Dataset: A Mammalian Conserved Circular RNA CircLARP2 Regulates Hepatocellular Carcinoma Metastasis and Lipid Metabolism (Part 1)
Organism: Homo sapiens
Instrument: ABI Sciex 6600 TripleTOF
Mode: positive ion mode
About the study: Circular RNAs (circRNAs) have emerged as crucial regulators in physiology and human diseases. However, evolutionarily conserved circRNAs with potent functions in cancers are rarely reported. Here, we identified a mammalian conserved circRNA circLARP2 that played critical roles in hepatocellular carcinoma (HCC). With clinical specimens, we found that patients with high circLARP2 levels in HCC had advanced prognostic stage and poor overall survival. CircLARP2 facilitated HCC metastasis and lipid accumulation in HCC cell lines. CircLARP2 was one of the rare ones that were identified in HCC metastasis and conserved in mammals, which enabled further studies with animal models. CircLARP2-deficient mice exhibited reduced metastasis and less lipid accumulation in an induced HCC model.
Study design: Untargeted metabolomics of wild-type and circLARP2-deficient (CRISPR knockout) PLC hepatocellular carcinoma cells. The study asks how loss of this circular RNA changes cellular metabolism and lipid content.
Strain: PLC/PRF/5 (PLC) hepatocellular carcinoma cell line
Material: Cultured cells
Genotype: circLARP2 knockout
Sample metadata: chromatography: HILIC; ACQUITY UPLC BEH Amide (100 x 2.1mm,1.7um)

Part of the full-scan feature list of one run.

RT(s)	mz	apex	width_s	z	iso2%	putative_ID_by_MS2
48	268.103	3.3e7	3	-	-	C10H14N5O4+
50	204.122	5.6e7	6	1	-	C9H18NO4+
50	244.078	4.6e7	4	1	-	C8H15NNaO6+
50	218.138	3.1e7	6	1	-
52	226.951	3.2e7	4	1	-
52	210.050	3.0e7	4	1	-
54	262.237	5.6e7	5	1	-	C14H32NO3+
55	218.211	1.2e8	5	1	1
58	290.268	9.9e7	7	1	2
59	246.242	3.4e8	6	1	1	C14H32NO2+
61	226.146	6.7e7	6	-	-
61	227.154	5.8e7	5	1	-
63	376.258	5.5e7	6	1	-
63	225.138	3.1e8	9	-	-	C15H17N2+
66	226.141	4.8e7	8	-	-
66	318.299	9.9e8	6	1	-
66	362.325	2.2e8	6	1	3
66	276.280	4.8e7	6	1	-
66	384.307	4.5e7	2	-	-
66	340.281	4.4e7	5	-	-
68	256.263	6.8e7	6	1	-
68	274.273	3.2e9	6	1	-
70	230.247	6.8e7	5	1	-
71	290.268	3.6e7	7	1	-	C16H36NO3+
73	288.289	7.3e7	8	1	2
79	390.356	6.9e7	6	1	4
81	302.304	8.8e8	7	1	2
81	346.330	2.6e8	7	1	3
84	372.310	3.5e7	8	1	3
87	568.338	3.8e7	7	1	7	LPC 22:6, C30H50NO7P [M+H]+
89	494.323	5.4e7	8	1	5
104	282.278	4.5e7	8	1	3
106	374.362	1.3e8	8	1	3
107	430.263	3.1e7	9	1	-
110	330.336	4.2e8	8	1	3
110	429.260	1.1e8	10	-	-
110	452.336	1.1e8	17	1	4	C26H46NO5+
110	523.244	3.9e7	10	1	8
111	530.346	2.2e8	8	1	7	C31H48NO6+
111	485.288	9.0e7	9	1	7	C29H41O6+
111	400.341	8.1e7	8	1	-	CAR 16:0, C23H45NO4 [M+H]+
112	507.270	5.0e7	11	1	6
112	502.315	3.3e7	8	1	6	C29H44NO6+
113	496.338	2.3e8	9	1	5	LPC 16:0, C24H50NO7P [M+H]+
113	400.377	3.8e7	9	1	5	C24H50NO3+
116	356.351	1.2e8	9	1	-
117	426.356	6.4e7	9	1	4	CAR 18:1, C25H47NO4 [M+H]+
118	522.354	3.4e8	9	1	5	C26H53NO7P+
118	544.336	3.7e7	9	1	5
126	480.344	4.7e7	8	1	4	C24H51NO6P+
134	280.263	4.6e7	7	1	2	C18H34NO+
137	438.297	3.1e7	9	1	3	LPE O-16:1, C21H44NO6P [M+H]+
152	358.367	5.9e7	10	1	3
161	524.370	3.5e7	11	1	6	LPC 18:0, C26H54NO7P [M+H]+
167	256.263	5.2e7	7	1	1
175	563.550	5.5e7	6	1	8	C36H71N2O2+
176	282.278	3.7e8	8	1	2	C18H36NO+
210	413.323	3.0e7	10	1	3
282	413.265	2.8e8	11	1	4
282	436.341	8.1e7	11	1	-
282	803.541	4.9e7	10	1	16
282	454.292	4.5e7	11	1	6
282	429.239	3.0e7	12	1	7
283	391.283	1.4e8	9	1	4
373	338.340	3.6e8	7	1	3	C22H44NO+
373	675.674	7.4e7	7	1	12
374	360.322	6.1e7	8	1	3
457	1356.797	4.0e7	7	1	33	C65H118N3O26+
469	675.541	5.5e8	8	1	10	C37H75N2O6P [M+H]+
469	697.523	1.3e8	8	1	9	C37H75N2NaO6P+
472	778.536	9.3e7	8	1	14	C44H76NO8P [M+H]+
475	678.505	5.1e8	8	1	10	C36H72NO8P [M+H]+
476	700.487	6.6e7	8	1	-
481	804.551	1.1e8	11	1	16	C46H79NO8P+
482	701.557	7.2e8	8	1	11	C39H77N2O6P [M+H]+
482	723.539	1.4e8	8	1	10	C39H77N2NaO6P+
486	704.520	1.3e9	11	1	11	C38H75NO8P+
486	512.502	2.6e8	7	1	7	C32H66NO3+
487	726.502	9.2e7	8	1	-
492	754.536	1.2e8	7	1	13
492	599.502	9.3e7	6	1	11
492	575.502	3.7e7	10	1	8
497	730.535	1.3e9	16	1	12	PC 32:2, C40H76NO8P [M+H]+
497	728.520	3.5e7	9	1	-	C40H75NO8P+
498	394.346	1.8e8	6	1	5
499	902.572	3.7e7	9	1	-	PI 38:5, C47H81O13P [M+NH4]+
500	625.517	2.4e8	9	1	11	C41H69O4+
500	780.551	1.6e8	8	1	15	C44H78NO8P [M+H]+
500	677.557	8.9e7	7	1	10	C37H77N2O6P [M+H]+
500	830.567	3.8e7	17	1	-
500	762.505	3.2e7	6	1	17
500	885.546	3.0e7	9	1	18	C47H81O13P [M+H]+
501	692.520	5.2e7	9	1	22	C37H75NO8P+
506	752.518	5.6e7	9	1	-	C40H76NO8P [M+Na]+
512	711.539	8.7e7	8	1	10
512	792.551	5.3e7	7	1	14	C45H79NO8P+
512	689.557	7.1e8	7	1	10
517	692.520	3.0e8	7	1	10	C37H74NO8P [M+H]+
517	1249.736	5.1e7	8	1	31
520	780.551	6.2e8	7	1	13	C44H78NO8P [M+H]+
520	818.567	5.0e7	8	1	14	C47H81NO8P+
520	802.533	4.2e7	7	1	-	C44H78NO8P [M+Na]+
521	601.517	3.8e7	9	1	-	C39H69O4+
523	806.567	2.5e8	11	1	21	C46H81NO8P+
523	664.526	6.7e7	7	1	9	C36H75NO7P+
526	740.518	4.2e7	9	1	-
527	718.536	6.4e8	10	1	10
527	719.569	8.2e7	7	1	13	C39H79N2O7P [M+H]+
528	756.551	3.5e8	24	1	13
531	1087.683	9.7e7	7	1	23
531	768.551	5.4e7	8	1	13
531	1065.701	3.5e7	6	1	22
533	690.541	5.5e7	15	1	11	C38H77NO7P+
534	744.551	4.2e8	14	1	12	C41H78NO8P [M+H]+
534	784.574	3.1e7	20	-	-
537	782.567	2.1e8	19	1	-
537	1046.657	6.3e7	6	1	25
538	1024.675	5.3e7	6	1	25
538	794.566	5.2e7	11	1	13	C45H80NO8P [M+H]+
538	738.505	4.2e7	7	1	-	C41H73NO8P+
542	730.536	3.1e8	8	1	-	C40H77NO8P+
542	339.289	4.4e7	12	1	-	C21H39O3+
545	828.549	5.5e7	7	1	17	C46H80NO8P [M+Na]+
545	601.518	7.9e7	6	1	12	C39H69O4+
545	764.520	5.6e7	8	1	-	C43H75NO8P+
545	651.533	5.5e7	5	1	16	C43H72O5 [M+H-H2O]+
546	806.567	3.3e9	7	1	15	C46H81NO8P+
546	1612.128	6.6e7	4	1	58
546	627.533	5.5e7	9	1	-	C41H71O4+
548	764.556	2.5e8	6	1	14	PC O-36:6, C44H78NO7P [M+H]+
548	1509.134	1.3e8	5	1	49
549	725.555	7.7e7	9	1	11
549	770.567	7.5e7	16	1	12	C43H80NO8P [M+H]+
550	1406.139	3.3e8	6	1	41
550	1535.149	4.4e7	6	1	55
550	703.572	5.0e9	8	1	11
553	832.582	9.0e8	10	1	15	C48H82NO8P [M+H]+
553	1409.100	1.6e8	7	1	42
555	706.536	3.7e9	8	1	10	C38H77NO8P+
555	1412.063	1.8e8	5	1	40
556	790.572	7.7e7	9	1	-	C46H81NO7P+
556	1538.112	4.9e7	6	1	52
556	728.519	4.2e7	5	1	-
557	776.578	4.6e7	5	1	-
558	862.623	4.3e7	8	1	-	Hex2Cer 34:1;O2, C46H87NO13 [M+H]+
558	836.541	1.5e8	5	1	18	PS 40:6, C46H78NO10P [M+H]+
558	1438.080	1.2e8	6	1	45
558	577.517	6.7e7	5	1	10	C37H69O4+
558	651.533	5.9e7	5	1	15	C43H72O5 [M+H-H2O]+
559	603.533	1.1e8	9	1	10	C39H71O4+
559	754.534	3.9e7	9	1	-
560	766.572	1.6e8	7	1	13	C44H81NO7P+
561	729.588	1.0e8	9	-	-	C41H82N2O6P+
562	1464.097	5.8e8	7	1	44
564	732.551	7.8e9	10	1	12
564	627.533	2.6e8	8	1	10	C41H71O4+
564	730.592	4.6e7	9	1	-
564	887.561	4.4e7	7	1	16
564	904.588	5.0e7	8	1	25
566	1514.113	7.1e7	6	1	-
566	792.588	6.1e7	7	1	18	PC O-38:6, C46H82NO7P [M+H]+
567	782.567	1.1e9	6	1	14
567	764.520	1.4e8	6	1	14
567	623.502	3.2e7	6	1	-	C41H68O5 [M+H-H2O]+
567	1490.113	2.3e8	12	1	43
567	301.830	3.4e7	4	-	-
569	1540.128	6.5e7	7	1	51
569	1516.128	1.6e8	8	1	47
570	758.567	4.8e9	18	1	13	C42H81NO8P+
571	808.583	7.0e8	8	1	15
571	762.526	7.1e7	11	1	-	PS 34:1, C40H76NO10P [M+H]+
571	577.517	7.3e7	10	1	10	C37H69O4+
571	1566.144	4.0e7	7	1	48
572	722.510	9.9e7	7	1	11	C41H73NO7P+
574	790.536	1.6e8	7	1	-	C45H77NO8P+
574	649.517	4.3e7	7	1	-
574	788.542	3.3e7	20	1	-	PS 36:2, C42H78NO10P [M+H]+
575	834.598	1.6e8	7	1	17	C48H84NO8P [M+H]+
575	1522.116	4.0e7	6	1	51
577	790.572	1.2e9	7	1	14	C46H81NO7P+
578	720.552	3.3e8	8	1	11	C39H79NO8P+
578	748.525	3.3e7	8	1	18	C43H75NO7P+
578	1548.133	6.3e7	8	1	50
578	838.557	3.0e7	11	1	17
579	1463.150	3.6e7	6	1	37
580	705.588	7.7e8	8	1	10	C39H82N2O6P+
580	540.534	6.5e7	8	-	-	C34H70NO3+
580	520.508	5.4e7	7	1	-	C34H66NO2+
580	1574.149	3.9e7	7	1	-
581	682.560	1.1e8	7	1	12	C40H77NO8 [M+H-H2O]+
581	700.570	6.4e7	6	1	10	HexCer 34:1;O2, C40H77NO8 [M+H]+
583	816.588	6.2e8	8	1	-	C48H82NO7P [M+H]+
584	820.581	4.0e7	7	1	-	C47H83NO8P+
584	1542.144	7.6e7	7	1	46
584	1568.160	4.4e7	6	1	47
585	784.583	2.6e9	8	1	13
585	690.505	1.8e8	7	1	9
585	549.486	9.0e7	7	1	-	C35H66O5 [M+H-H2O]+
585	603.533	8.7e7	7	1	10	C39H71O4+
585	770.567	6.2e7	6	1	16	C43H81NO8P+
